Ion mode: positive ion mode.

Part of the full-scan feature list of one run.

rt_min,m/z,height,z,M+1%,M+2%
16.82,447.355,1.1e2,-,-,-
16.82,527.433,1.0e2,-,-,-
16.82,544.471,7.0e1,-,-,-
16.82,690.674,6.7e1,-,-,-
16.82,683.571,5.6e1,-,-,-
16.82,382.331,4.3e1,-,-,-
16.82,691.497,3.8e1,-,-,-
16.83,537.508,1.1e2,-,-,-
16.83,451.391,1.0e2,-,-,-
16.83,459.352,1.0e2,-,-,-
16.83,698.605,7.7e1,-,-,-
16.83,644.511,7.0e1,-,-,-
16.83,714.579,6.7e1,-,-,-
16.83,291.253,5.6e1,-,-,-
16.83,555.569,4.2e1,-,-,-
16.83,702.698,4.2e1,-,-,-
16.83,757.636,3.6e1,-,-,-
16.84,461.378,1.1e2,-,-,-
16.84,559.478,1.1e2,-,-,-
16.84,546.487,1.0e2,-,-,-
16.84,648.638,1.0e2,-,-,-
16.84,477.412,9.9e1,-,-,-
16.84,509.471,9.5e1,-,-,-
16.84,585.499,9.1e1,-,-,-
16.84,475.395,9.1e1,-,-,-
16.84,481.440,8.2e1,-,-,-
16.84,701.572,6.5e1,-,-,-
16.84,511.490,6.5e1,-,-,-
16.84,697.593,5.3e1,-,-,-
16.84,425.222,4.2e1,-,-,-
16.84,601.509,1.2e2,-,-,-
16.84,602.561,1.1e2,-,-,-
16.84,684.592,1.0e2,-,-,-
16.84,499.400,1.0e2,-,-,-
16.84,641.544,9.1e1,-,-,-
16.84,512.521,5.9e1,-,-,-
16.84,405.318,5.7e1,-,-,-
16.84,617.585,5.7e1,-,-,-
16.84,322.294,4.1e1,-,-,-
16.84,723.608,3.2e1,-,-,-
